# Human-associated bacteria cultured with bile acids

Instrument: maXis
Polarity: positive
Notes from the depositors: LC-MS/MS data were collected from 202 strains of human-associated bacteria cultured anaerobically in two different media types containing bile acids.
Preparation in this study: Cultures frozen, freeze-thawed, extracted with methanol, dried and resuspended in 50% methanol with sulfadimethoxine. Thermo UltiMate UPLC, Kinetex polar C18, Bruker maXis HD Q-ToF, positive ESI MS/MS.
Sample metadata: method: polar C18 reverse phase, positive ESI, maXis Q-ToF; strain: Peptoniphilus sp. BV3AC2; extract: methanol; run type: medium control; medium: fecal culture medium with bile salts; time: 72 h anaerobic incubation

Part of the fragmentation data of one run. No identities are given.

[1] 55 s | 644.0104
strong (>30%): 641.3358 642.3445 644.0025
medium (5-30%): 110.0727 112.0465 113.0214 127.0905 170.9045 204.1409 208.1208 210.1090 232.1211 233.0903 234.0660 244.1271 252.1241 254.1335 255.1062 255.1442 285.1295 290.1328 292.1228 295.1491 312.1631 347.1737 480.2567 486.2409 544.2889

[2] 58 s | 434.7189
strong (>30%): 86.0613 102.0570 136.0615 146.0826 152.0552 169.1002 170.0815 171.0798 181.0634 197.1008 231.1018 237.1355 244.1280 254.0025 260.1041 262.0975 284.1172 285.1647 287.9600 302.1314 346.1187 347.6845 363.1972 372.1886 414.1953 427.2401 433.1458 433.1907

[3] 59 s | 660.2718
strong (>30%): 246.1339
medium (5-30%): 85.0268 97.0277 112.0478 133.0518 144.1000 152.0579 200.1303 210.1110 211.0618 218.1353 228.1226 229.1320 234.8290 242.0858 247.1311 274.1135 378.1729 510.2153 523.7411 642.2427 643.2666
weak (<5%): 153.1053 164.1069 201.1303 224.0915 355.0959 380.1768

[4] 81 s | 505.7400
strong (>30%): 171.0765 205.0822 318.1304
medium (5-30%): 86.0580 122.0663 145.0565 147.0788 162.0757 165.0698 167.0850 189.0646 196.1313 201.0463 228.1017 242.0867 242.1121 282.1020 300.1141 300.1686 312.0992 315.1807 319.1319 380.2239 396.1841 402.1537 402.6732 410.2145 499.2410

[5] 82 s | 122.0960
strong (>30%): 77.0386 79.0543 103.0539 105.0700
medium (5-30%): 78.9845 81.0347 83.0359 95.0505 96.9946 104.0609 105.0409 106.0752
weak (<5%): 80.0254 80.0574 91.0529 96.0436 102.0441 117.9443

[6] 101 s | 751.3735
strong (>30%): 751.3726
medium (5-30%): 112.0482 169.1042 187.1011 257.1473 301.1804 312.1161 356.1534 372.9521 380.1626 401.1364 415.0930 415.1692 439.7465 446.4163 448.1226 485.0386 513.4730 540.0410 554.2208 572.9510 591.0180 609.7859 622.0535 705.9764 711.9174 734.8665 748.8349

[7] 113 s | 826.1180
strong (>30%): 188.0707 622.0311
medium (5-30%): 205.0979 623.0293
weak (<5%): 156.1228 189.0486 189.0750 207.1478 262.0497 379.1036 397.0291 402.8574 404.4543 412.0861 432.9923 436.0431 452.0674 540.0023 548.6279 548.7573 554.1287 578.6957 599.1022 624.0301 644.0206 659.9886 690.5655 706.3008

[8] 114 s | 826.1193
strong (>30%): 188.0716 622.0287
medium (5-30%): 205.0980 540.0023 623.0293
weak (<5%): 146.0601 189.0733 412.7386 681.5375

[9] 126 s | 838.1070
strong (>30%): 644.0140
medium (5-30%): 86.0605 97.0281 112.0538 115.0377 238.1264 249.0605 250.9330 342.2414 353.1493 442.0659 471.5323 476.8980 507.1597 536.2741 563.8798 593.0693 598.2828 602.0219 622.0245 647.1788 663.9893 688.0855 694.1736 697.1437 819.3457 836.2549 836.3826

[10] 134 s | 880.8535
strong (>30%): 258.1093 286.1425 598.2451 787.8188 788.3221 880.8587
medium (5-30%): 131.0366 228.1342 318.1309 333.0503 404.1194 445.1785 508.7256 557.2095 570.2672 589.7007 659.2794 659.7763 703.2999 743.2913 759.7861 813.7422 849.3473 862.2792 874.7933 877.4020 878.8888 879.2521

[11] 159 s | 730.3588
strong (>30%): 244.1660 422.1585 730.3576
medium (5-30%): 86.0575 86.0975 102.0544 120.0788 129.1019 147.1091 155.0826 159.0926 171.0773 173.1274 189.0877 199.1074 199.1805 217.1378 226.1518 244.0820 244.1172 245.1210 245.1702 368.1812 451.2044 488.2904 496.2553 501.2114 728.3748

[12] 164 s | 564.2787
strong (>30%): 183.1495 188.0712 211.1439
medium (5-30%): 84.0818 86.0966 88.0405 104.0529 110.0731 120.0769 196.0804 263.1383 300.0707 301.0459 332.1795 372.0826 375.2195 388.6991 415.2293 421.2107 426.6763 447.1508 491.7282 500.7837 512.7931 532.2553 546.2855 553.2542 558.9753

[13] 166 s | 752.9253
strong (>30%): 215.1391 344.1827 588.3079
medium (5-30%): 86.0964 173.1298 199.1090 217.1465 226.1209 244.1008 273.0784 285.1408 302.1563 308.1902 315.0749 326.1859 340.1633 341.1677 432.1828 511.2499 523.2347 523.2991 546.3064 592.3307 627.6710 636.3464 638.3480 639.3550 653.3811

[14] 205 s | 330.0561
strong (>30%): 94.0584 123.0153 167.0683 176.9422 177.0525 180.1093 188.0699 189.0372 192.8878 196.9000 202.8944 202.9734 212.0360 229.1701 230.1073 248.0623 248.9448 250.9792 265.0251 269.0526 275.0825 284.1423 285.1128 286.0759 287.0009 311.0814 312.9621 328.0936

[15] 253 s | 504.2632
strong (>30%): 504.2663
medium (5-30%): 99.9909 127.0916 152.0681 270.8724 282.1010 321.1217 376.0211 385.1470 385.9807 393.2073 394.8614 406.2451 432.8747 457.6848 469.2463 486.2568
weak (<5%): 211.9380 230.9074 243.0713 338.9171 344.0097 352.1331 369.0878 412.2939 467.2286 477.8503 487.2378

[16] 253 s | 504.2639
strong (>30%): 504.2631
medium (5-30%): 101.0696 158.0710 224.8880 239.0664 240.1338 321.0517 395.0153 398.7987 421.0385 424.2571 427.7643 433.4987 459.2608 460.2878 468.2401 486.2495
weak (<5%): 97.9928 190.0872 235.0671 248.9207 311.8127 312.9193 398.9064 407.2042 438.3109 447.2371 484.7155

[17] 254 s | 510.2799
strong (>30%): 510.2828
medium (5-30%): 241.1833 251.0343 274.8811 314.9416 328.9227 346.8639 364.1446 371.1692 376.0962 404.9554 409.8470 456.2519 474.2646 475.2738 508.2664
weak (<5%): 84.0791 167.1629 237.0066 273.0608 281.9224 287.1800 330.9233 356.8766 396.9072 402.1137 412.1714 483.8923

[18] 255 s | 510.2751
strong (>30%): 510.2782
medium (5-30%): 109.0978 128.9514 131.0005 144.0009 156.8949 162.9968 195.1137 203.0812 214.9240 227.1486 231.9426 259.1831 268.9518 283.2691 297.9450 310.8289 318.8843 359.6895 362.7596 362.8376 363.9555 428.8693 448.8105 455.2421 456.2072 456.2563 474.2524

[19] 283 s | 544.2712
strong (>30%): 544.2684
medium (5-30%): 173.0416 226.1132 232.9298 443.0795 506.2446 542.2556
weak (<5%): 270.9253 273.3131 276.8763 288.8770 292.9693 294.8794 295.2347 338.9353 340.9945 370.9569 382.0355 382.8789 388.0951 388.9613 390.9153 411.9050 414.9199 426.8873 454.1569 478.9525 502.2130

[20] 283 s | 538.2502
strong (>30%): 538.2510
medium (5-30%): 82.9443 125.9935 129.0989 175.1514 184.8871 239.0680 250.1753 253.2300 273.8968 304.1677 335.1392 340.9172 390.7920 391.2489 436.9138 469.2358 471.1869 475.5652 486.8300 492.9817 502.2404 506.2207 520.2381 521.2502 522.2182 533.9391 535.7218

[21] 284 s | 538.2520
strong (>30%): 538.2519
medium (5-30%): 90.9760 127.0185 136.9199 157.1398 158.9692 175.0287 200.9491 217.0509 252.9061 262.9297 271.1862 298.9020 350.8350 355.2622 357.8185 358.8095 380.9021 389.9225 415.1437 440.9427 449.0190 456.9256 502.2230 502.2550 520.2232 521.2487 535.4025

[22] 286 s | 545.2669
strong (>30%): 545.2682
medium (5-30%): 101.0571 126.9501 135.0034 179.0999 208.9315 233.9056 234.9023 306.8751 315.2000 321.0319 328.8897 332.8628 346.9465 362.9390 401.0090 404.0396 410.7891 438.8454 444.9704 454.0713 458.7691 460.7603 470.9926 488.9989 493.2827 512.9595 542.2332

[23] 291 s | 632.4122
strong (>30%): 355.2634 356.2672
medium (5-30%): 337.2522 373.2750 374.2771 431.2763 447.2425 465.2513 466.2606
weak (<5%): 213.1649 245.1527 319.2416 357.2688 419.7669 428.2679 432.2827 437.2741 448.2425 483.2664

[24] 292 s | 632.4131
strong (>30%): 355.2640
medium (5-30%): 337.2550 356.2666 373.2740 374.2772 431.2777 447.2427 448.2460 465.2534 466.2562 483.2652
weak (<5%): 319.2440 357.2668 429.2307 432.2832 437.2687 484.2674

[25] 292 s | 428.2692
strong (>30%): 355.2640
medium (5-30%): 245.1535 356.2672 357.2708
weak (<5%): 145.1018 147.1174 159.1163 185.1321 199.1485 213.1646 227.1428 227.1794 247.1730 255.2125 259.1689 273.1848 319.2436 337.2538 373.2727 411.2195

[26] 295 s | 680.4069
strong (>30%): 355.2602 356.2684 373.2718
medium (5-30%): 133.1017 168.0811 226.8965 226.9577 245.1625 290.1630 337.2620 355.3133 357.2672 374.2696 428.1608 431.2770 437.2772 447.2384 448.2546 465.2515 560.0035 605.3973 614.4033 624.4072 624.8812 632.4067 643.3852 651.3780 651.9067

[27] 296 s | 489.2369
strong (>30%): 447.2408 465.2537
medium (5-30%): 80.9467 137.0961 175.0453 212.1490 229.1563 249.0654 255.1730 257.1080 317.3103 323.1113 354.6523 355.2649 393.2021 402.7234 411.2206 429.2308 431.2771 432.2704 433.2495 447.7471 453.2523 454.2685 458.7418 466.2550 483.2603 489.2355

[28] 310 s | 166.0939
strong (>30%): 84.9589 120.0796
medium (5-30%): 92.0255 93.0712 98.0615 106.0059 119.0713 121.0839 124.0820 125.0833 140.0795 150.0506
weak (<5%): 124.0067

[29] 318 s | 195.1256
strong (>30%): 107.0486 135.0439
medium (5-30%): 91.0538 98.0628 108.0524 108.9621 123.0231 136.0462 136.9177 141.1360 149.0432 151.1127 161.9476 162.0749 165.1037 169.0384 182.9367
weak (<5%): 107.1080

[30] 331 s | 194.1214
strong (>30%): 135.0442
medium (5-30%): 97.9932 103.0517 107.0479 108.0544 130.0715 133.0126
weak (<5%): 78.9468 105.0449 108.0803 114.9505 122.9875

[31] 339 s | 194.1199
strong (>30%): 107.0495 135.0432
medium (5-30%): 91.0522 108.0537 110.9632 118.9524 133.0266 136.9387 136.9661 138.1180 144.1014 144.9458 175.0924 182.0811 188.9234 192.1136
weak (<5%): 105.0713 131.0028 154.9411 192.1320

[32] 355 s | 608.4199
strong (>30%): 357.2793
medium (5-30%): 339.2668 358.2828 403.2665 412.2722 431.2471 432.2535 449.2582 450.2592 467.2687
weak (<5%): 195.1391 215.1798 243.2148 321.2545 359.2850 412.7801 413.2383 421.2781 468.2729 608.4178

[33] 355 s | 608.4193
strong (>30%): 357.2800 449.2595
medium (5-30%): 221.1572 243.2141 358.2828 359.2868 403.2696 412.2733 431.2482 432.2565 450.2627 467.2693 468.2692
weak (<5%): 135.1157 161.1340 163.1549 189.1652 195.1397 247.1678 261.1875 301.2180 321.2599 339.2715 403.7676 413.2344

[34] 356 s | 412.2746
strong (>30%): 357.2784
medium (5-30%): 161.1321 175.1494 201.1689 211.1499 247.1700 261.1812 358.2818 395.2264
weak (<5%): 107.0870 113.0599 119.0845 123.1159 135.1156 167.1089 195.1373 209.1607 221.1599 229.1970 235.1719 243.2172 244.2168 275.2052 276.2071 321.2569 339.2648 357.1781 359.2850

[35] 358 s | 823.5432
strong (>30%): 449.2595 823.5394
medium (5-30%): 415.2740 416.2869 431.2579 432.2540 437.2642 450.2592 467.2652 468.2764 609.8708 620.0992 627.4011 627.8969 628.3864 628.4374 629.3984
weak (<5%): 177.1708 295.1581 352.1582 429.2075 431.4706 555.3273 573.1601 609.3895 618.3926 628.3307 807.5202

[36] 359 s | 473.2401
strong (>30%): 80.9465 413.2393 415.2814 431.2499 437.2637
medium (5-30%): 82.9438 147.1192 187.0696 315.2346 375.2024 376.7100 390.6882 395.2268 396.2386 414.2523 416.2994 422.2392 422.6596 424.3698 431.7338 433.2651 435.2556 438.2707 447.2382 449.2570 450.2666 467.2717 473.2365

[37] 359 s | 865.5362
strong (>30%): 473.2426 475.2416
medium (5-30%): 80.9477 117.0292 431.2524 437.2607 438.2735 439.2672 460.2804 474.2415 476.2396 477.2364 503.0264 505.2443 517.2482
weak (<5%): 82.9467 90.9769 274.8253 284.1387 373.7502 432.2224 459.2308 466.2925 474.4356 476.4729 503.2038 839.4861 842.4922

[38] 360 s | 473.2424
strong (>30%): 80.9474 395.2237 413.2448 415.2853 431.2383 449.2574
medium (5-30%): 82.9456 83.0487 90.9751 129.1034 135.1152 137.0719 150.1025 200.9520 257.9606 270.9055 357.2919 387.1306 400.2126 414.2381 416.2830 432.2473 433.2530 437.2636 437.8315 438.3018 449.7480 467.2756

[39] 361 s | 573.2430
strong (>30%): 437.2672
medium (5-30%): 172.0302 198.8990 218.0350 316.9035 319.0019 414.2365 415.2824 431.2493 437.1702 438.2668 449.2662 453.1992 455.2762 468.2707 489.1760 490.2217 498.2624 499.2646 505.2569 507.1886 534.2153 552.2176 569.2433 573.2429
weak (<5%): 370.8759 425.7917 531.2556

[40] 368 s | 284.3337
strong (>30%): 284.3321
medium (5-30%): 135.1182 139.0049 153.0203 186.2065 233.1040 239.1996 241.0428 268.3008 269.1186

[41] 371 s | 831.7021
strong (>30%): 184.0744
medium (5-30%): 104.1103 109.0596 158.9612 175.0359 210.0506 226.9586 231.0218 260.8535 262.9175 264.2635 273.1479 283.1320 288.9211 290.8862 306.8438 354.9226 358.8600 380.8115 399.0461 420.9006 429.8542 516.8622 575.0135 633.0043 642.3253 676.0730 697.4631

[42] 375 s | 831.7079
strong (>30%): 184.0744
medium (5-30%): 90.9763 124.9978 140.9593 158.9652 200.9569 226.9577 360.8538 394.7976 399.0943 447.9632 585.0124 624.8717 672.8105 768.5698 795.3073 800.0927
weak (<5%): 115.0427 148.0026 325.9068 359.8431 362.8525 512.8657 550.8692 554.7737 613.1703 650.7872 684.7295

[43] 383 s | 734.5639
strong (>30%): 184.0726
medium (5-30%): 128.9519 158.9641 183.9635 185.0753 204.0849 243.9428 264.2572 264.9256 343.1904 350.9275 362.8444 396.1308 537.5266 556.5079 591.5312 605.6061 663.9689 687.1679
weak (<5%): 120.9687 289.0311 310.8287 317.2152 330.1859 413.2470 438.8745 489.9763 568.1130

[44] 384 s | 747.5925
strong (>30%): 184.0731
medium (5-30%): 86.0907 158.9617 195.0069 200.9505 204.0944 217.0762 226.9474 264.9306 306.2641 310.9364 317.2143 320.8586 336.9102 370.8952 432.7741 479.1558 605.5538 717.2612
weak (<5%): 294.8607 294.9734 315.1960 346.9084 473.8184 475.1556 556.8696 606.5524 630.6208

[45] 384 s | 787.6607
strong (>30%): 184.0728 185.0757
medium (5-30%): 124.9992 146.9790 200.9572 226.9484 264.9258 310.9261 311.2017 336.9366 378.9163 390.8814 401.2145 605.5574 671.1069 784.5775 785.0210
weak (<5%): 86.0954 140.0675 253.1937 320.8533 320.9006 377.2408 453.1267 525.2773 745.9828 772.4175 783.5654

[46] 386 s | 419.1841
strong (>30%): 419.1826
medium (5-30%): 80.9449 104.1081 109.1030 120.0898 120.9669 128.9525 145.8967 146.9806 149.0199 151.1463 191.0063 217.1216 221.0551 222.0628 256.0727 259.1031 264.2708 265.2609 321.1460 322.1462 364.2611 375.2257 416.9580
weak (<5%): 359.1077

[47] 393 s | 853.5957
strong (>30%): 200.9519 204.0875 226.9538 283.0258 378.9189 388.8527 582.8911 610.7799 668.6666 670.6048 794.6002 795.5964 796.6006 851.6650
medium (5-30%): 128.9526 140.0669 146.9820 242.9438 328.3401 366.9300 446.9025 585.1711 601.5201 646.6584 790.1194 802.8167 805.9489 849.6540

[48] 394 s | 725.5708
strong (>30%): 146.9815 542.4906 543.4931 666.4780 668.5009 725.5722
medium (5-30%): 83.0487 86.0961 90.9792 120.9635 128.9524 158.9647 184.0737 184.8912 186.0795 202.9373 216.9375 265.2696 371.0867 388.8576 423.3251 541.4771 544.5099 573.2593 667.3004 667.4837 669.4591 723.4489

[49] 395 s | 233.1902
strong (>30%): 217.1573 233.1919
medium (5-30%): 123.0569 128.0856 131.0618 133.0638 146.0700 149.0835 155.0594 159.1180 160.1195 161.0955 173.0783 184.1280 184.8930 197.0820 197.0952 201.1391 203.1430 218.1736

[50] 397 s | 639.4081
strong (>30%): 639.4044
medium (5-30%): 177.1386 184.0727 184.8898 200.9513 220.0901 227.1421 228.9499 240.9237 264.2649 282.2805 285.2772 304.1206 317.1014 324.1673 339.2530 346.9772 352.8964 359.1814 391.2996 434.9439 465.2517 497.3162 571.0096 574.2306 585.3089 635.9072 636.4502

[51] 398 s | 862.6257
strong (>30%): 184.0726 264.2665
medium (5-30%): 146.9887 200.9562 204.0841 226.9532 252.2696 265.2706 266.2853 282.2840 321.8668 336.9249 388.8604 404.9131 453.1506 456.8438 520.5114 542.5027 601.5060 614.5812 666.4858 667.4853 675.6271 681.6307 725.5538 797.0186 859.7341 860.5455
